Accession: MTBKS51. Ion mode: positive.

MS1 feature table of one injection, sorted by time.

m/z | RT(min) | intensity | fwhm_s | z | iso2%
109.027 | 2.52 | 3.6e1 | 3 | - | -
127.039 | 2.53 | 1.2e2 | 3 | 1 | -
327.047 | 2.53 | 8.8e1 | 4 | - | -
343.010 | 2.53 | 4.1e1 | 4 | - | -
241.055 | 2.55 | 6.8e1 | 3 | - | -
167.092 | 2.57 | 1.2e2 | 2 | - | -
121.085 | 2.57 | 7.6e1 | 3 | - | -
236.134 | 2.59 | 4.4e1 | 3 | - | -
358.094 | 2.60 | 5.0e1 | 5 | - | -
111.019 | 2.62 | 4.4e1 | 8 | - | -
186.959 | 2.63 | 8.3e1 | 4 | - | -
342.118 | 2.64 | 3.5e1 | 3 | - | -
384.114 | 2.65 | 1.1e2 | 3 | - | -
369.999 | 2.65 | 1.1e2 | 3 | - | -
358.089 | 2.65 | 8.9e1 | 6 | - | -
195.124 | 2.65 | 4.4e1 | 4 | - | -
341.046 | 2.65 | 3.4e1 | 4 | - | -
155.032 | 2.66 | 5.2e1 | 3 | - | -
231.050 | 2.66 | 4.1e1 | 3 | - | -
127.039 | 2.66 | 3.8e1 | 4 | - | -
162.056 | 2.67 | 5.4e1 | 3 | 1 | -
282.976 | 2.75 | 6.9e1 | 3 | - | -
182.043 | 2.75 | 3.4e1 | 3 | - | -
102.013 | 2.75 | 3.4e1 | 10 | - | -
206.044 | 2.76 | 3.5e1 | 3 | - | -
174.969 | 2.82 | 3.5e1 | 4 | - | -
536.016 | 2.82 | 6.7e1 | 4 | 1 | -
402.141 | 2.83 | 1.0e2 | 2 | - | -
220.083 | 2.83 | 4.1e1 | 3 | - | -
355.113 | 2.87 | 7.5e1 | 2 | - | -
319.130 | 2.90 | 7.4e1 | 3 | 1 | -
102.015 | 2.90 | 4.8e1 | 18 | - | -
441.994 | 2.93 | 9.2e1 | 3 | - | -
247.129 | 2.96 | 3.8e1 | 4 | - | -
229.154 | 2.98 | 9.1e1 | 9 | - | -
285.996 | 2.99 | 6.7e1 | 2 | - | -
284.995 | 2.99 | 6.5e1 | 4 | - | -
244.976 | 2.99 | 4.4e1 | 3 | - | -
239.148 | 3.03 | 3.4e1 | 3 | - | -
298.096 | 3.07 | 9.5e1 | 3 | - | -
395.011 | 3.08 | 6.5e1 | 3 | - | -
324.093 | 3.08 | 3.7e1 | 3 | - | -
154.990 | 3.08 | 3.6e1 | 13 | - | -
180.054 | 3.09 | 5.5e1 | 2 | - | -
342.101 | 3.09 | 5.4e1 | 3 | - | -
186.957 | 3.11 | 7.5e1 | 41 | - | -
229.152 | 3.13 | 6.1e1 | 6 | - | -
111.020 | 3.13 | 4.6e1 | 41 | - | -
229.157 | 3.14 | 5.1e1 | 6 | - | -
111.982 | 3.15 | 3.2e1 | 13 | - | -
158.003 | 3.16 | 9.8e1 | 62 | - | -
130.967 | 3.19 | 9.9e1 | 63 | - | -
191.033 | 3.22 | 1.1e2 | 2 | - | -
130.009 | 3.26 | 4.9e1 | 31 | - | -
102.015 | 3.26 | 4.4e1 | 9 | - | -
111.018 | 3.29 | 4.7e1 | 5 | - | -
128.952 | 3.30 | 7.6e1 | 62 | - | -
307.169 | 3.30 | 5.7e1 | 3 | - | -
283.177 | 3.32 | 4.3e1 | 4 | - | -
438.118 | 3.33 | 6.4e1 | 3 | - | -
518.076 | 3.33 | 5.6e1 | 3 | - | -
1011.193 | 3.34 | 9.1e1 | 4 | - | -
532.070 | 3.34 | 5.6e1 | 3 | - | -
436.142 | 3.34 | 4.4e1 | 4 | - | -
623.179 | 3.35 | 1.1e2 | 2 | - | -
209.058 | 3.35 | 9.5e1 | 3 | - | -
204.125 | 3.35 | 8.5e1 | 3 | - | -
996.102 | 3.35 | 8.3e1 | 3 | - | -
737.221 | 3.35 | 8.3e1 | 2 | - | -
138.129 | 3.35 | 6.9e1 | 4 | - | -
916.150 | 3.35 | 6.3e1 | 3 | - | -
573.165 | 3.35 | 4.7e1 | 3 | - | -
136.112 | 3.35 | 4.7e1 | 3 | - | -
576.208 | 3.35 | 4.4e1 | 3 | - | -
450.074 | 3.35 | 3.8e1 | 4 | - | -
352.084 | 3.35 | 3.8e1 | 4 | - | -
999.100 | 3.35 | 3.1e1 | 3 | - | -
449.063 | 3.36 | 8.1e1 | 4 | - | -
950.041 | 3.36 | 6.1e1 | 3 | 1 | -
504.992 | 3.36 | 5.2e1 | 6 | - | -
367.095 | 3.36 | 4.4e1 | 6 | - | -
189.047 | 3.36 | 4.3e1 | 3 | - | -
306.032 | 3.36 | 3.6e1 | 5 | - | -
368.099 | 3.37 | 6.2e1 | 5 | - | -
407.073 | 3.37 | 3.7e1 | 4 | - | -
872.101 | 3.37 | 3.7e1 | 3 | - | -
351.102 | 3.37 | 3.5e1 | 5 | - | -
504.986 | 3.37 | 6.5e1 | 4 | - | -
259.121 | 3.37 | 4.6e1 | 5 | - | -
393.067 | 3.38 | 6.0e1 | 4 | - | -
353.999 | 3.42 | 4.1e1 | 4 | - | -
425.081 | 3.43 | 3.7e1 | 3 | - | -
130.968 | 3.43 | 7.5e1 | 6 | - | -
411.084 | 3.43 | 5.1e1 | 4 | - | -
125.024 | 3.43 | 4.3e1 | 2 | - | -
141.960 | 3.46 | 9.2e1 | 33 | - | -
128.953 | 3.47 | 6.0e1 | 9 | - | -
102.014 | 3.49 | 3.7e1 | 9 | - | -
186.957 | 3.53 | 7.6e1 | 28 | - | -
307.176 | 3.53 | 4.8e1 | 2 | - | -
457.111 | 3.53 | 3.3e1 | 7 | - | -
369.115 | 3.53 | 1.2e2 | 3 | 1 | -
158.003 | 3.53 | 9.5e1 | 26 | - | -
611.162 | 3.55 | 3.2e1 | 4 | - | -
554.147 | 3.56 | 5.2e1 | 3 | - | -
128.952 | 3.64 | 8.5e1 | 23 | - | -
102.013 | 3.65 | 4.0e1 | 16 | - | -
219.105 | 3.68 | 4.4e1 | 2 | - | -
386.118 | 3.68 | 4.1e1 | 3 | - | -
387.131 | 3.69 | 3.2e1 | 3 | - | -
125.024 | 3.70 | 5.0e1 | 3 | - | -
130.008 | 3.70 | 5.4e1 | 24 | - | -
648.077 | 3.73 | 5.6e1 | 3 | - | -
649.081 | 3.73 | 5.2e1 | 3 | - | -
409.030 | 3.74 | 7.6e1 | 3 | - | -
356.116 | 3.74 | 7.4e1 | 3 | - | -
773.212 | 3.74 | 5.3e1 | 3 | - | -
794.133 | 3.74 | 4.8e1 | 4 | - | -
835.159 | 3.74 | 4.3e1 | 3 | - | -
372.117 | 3.74 | 3.6e1 | 3 | - | -
154.991 | 3.74 | 3.5e1 | 23 | - | -
422.137 | 3.75 | 8.6e1 | 3 | - | -
419.099 | 3.75 | 3.6e1 | 4 | - | -
1137.296 | 3.75 | 5.0e1 | 6 | 1 | -
477.991 | 3.76 | 1.0e2 | 4 | - | -
398.184 | 3.82 | 1.0e2 | 3 | - | -
549.181 | 3.83 | 1.2e2 | 2 | - | -
1059.253 | 3.83 | 9.7e1 | 2 | - | -
801.210 | 3.83 | 9.1e1 | 2 | 2 | -
602.100 | 3.83 | 8.2e1 | 3 | - | -
414.080 | 3.83 | 7.9e1 | 3 | 2 | -
811.209 | 3.83 | 7.3e1 | 2 | - | -
993.265 | 3.83 | 6.5e1 | 3 | 2 | -
174.969 | 3.83 | 6.3e1 | 4 | - | -
599.159 | 3.83 | 6.3e1 | 3 | 2 | -
145.052 | 3.83 | 4.9e1 | 3 | - | -
1212.286 | 3.83 | 4.9e1 | 2 | - | -
1186.817 | 3.83 | 4.5e1 | 2 | - | -
798.222 | 3.83 | 3.8e1 | 4 | - | -
236.135 | 3.83 | 3.8e1 | 4 | - | -
868.196 | 3.83 | 3.2e1 | 3 | - | -
796.243 | 3.84 | 1.1e2 | 3 | - | -
418.171 | 3.84 | 8.0e1 | 3 | - | -
233.085 | 3.84 | 4.9e1 | 3 | - | -
662.114 | 3.84 | 3.6e1 | 3 | - | -
449.062 | 3.84 | 3.5e1 | 2 | - | -
416.079 | 3.84 | 3.1e1 | 2 | - | -
921.135 | 3.86 | 6.4e1 | 3 | - | -
531.982 | 3.86 | 4.3e1 | 4 | - | -
595.161 | 3.87 | 7.3e1 | 2 | - | -
398.113 | 3.87 | 5.9e1 | 2 | - | -
219.060 | 3.87 | 4.4e1 | 3 | - | -
453.033 | 3.87 | 4.3e1 | 4 | - | -
1010.067 | 3.87 | 4.2e1 | 3 | - | -
177.075 | 3.87 | 3.7e1 | 3 | - | -
423.082 | 3.88 | 8.7e1 | 2 | - | -
269.059 | 3.88 | 4.6e1 | 2 | - | -
878.187 | 3.88 | 4.0e1 | 2 | - | -
431.106 | 3.88 | 3.7e1 | 3 | - | -
534.995 | 3.89 | 5.7e1 | 4 | - | -
210.160 | 3.91 | 3.2e1 | 3 | - | -
227.162 | 3.92 | 3.8e1 | 4 | - | -
154.986 | 3.95 | 3.8e1 | 10 | - | -
741.227 | 3.97 | 9.9e1 | 3 | - | -
208.070 | 3.97 | 1.2e2 | 3 | - | -
224.069 | 3.97 | 1.1e2 | 2 | - | -
386.118 | 3.97 | 1.1e2 | 3 | 1 | -
418.172 | 3.97 | 1.0e2 | 4 | - | -
795.231 | 3.97 | 9.5e1 | 3 | - | -
665.118 | 3.97 | 8.4e1 | 2 | - | -
635.161 | 3.97 | 5.8e1 | 3 | - | -
664.105 | 3.97 | 5.2e1 | 3 | - | -
369.118 | 3.98 | 4.4e1 | 3 | - | -
1257.354 | 4.00 | 6.3e1 | 3 | - | -
538.190 | 4.00 | 6.2e1 | 4 | - | -
189.128 | 4.00 | 4.3e1 | 3 | - | -
1258.375 | 4.00 | 3.4e1 | 4 | - | -
191.145 | 4.01 | 7.6e1 | 4 | - | -
225.149 | 4.01 | 5.0e1 | 5 | - | -
371.203 | 4.01 | 4.5e1 | 3 | - | -
432.272 | 4.03 | 6.0e1 | 4 | - | -
227.163 | 4.03 | 3.7e1 | 4 | - | -
354.120 | 4.03 | 3.2e1 | 3 | - | -
154.986 | 4.08 | 4.1e1 | 12 | - | -
758.229 | 4.10 | 4.8e1 | 3 | - | -
182.973 | 4.10 | 3.6e1 | 3 | - | -
141.960 | 4.12 | 8.5e1 | 15 | 1 | 12
251.088 | 4.13 | 4.2e1 | 3 | - | -
1347.368 | 4.15 | 3.6e1 | 5 | - | -
207.066 | 4.16 | 6.0e1 | 4 | - | -
698.625 | 4.16 | 4.1e1 | 4 | 2 | -
1375.347 | 4.16 | 3.3e1 | 4 | - | -
354.117 | 4.17 | 5.1e1 | 4 | - | -
193.048 | 4.19 | 1.1e2 | 3 | - | -
325.056 | 4.19 | 9.7e1 | 4 | - | -
326.062 | 4.19 | 5.1e1 | 2 | - | -
141.958 | 4.21 | 7.0e1 | 7 | - | -
476.309 | 4.22 | 4.3e1 | 3 | - | -
484.184 | 4.22 | 3.5e1 | 4 | - | -
487.031 | 4.25 | 3.9e1 | 3 | - | -
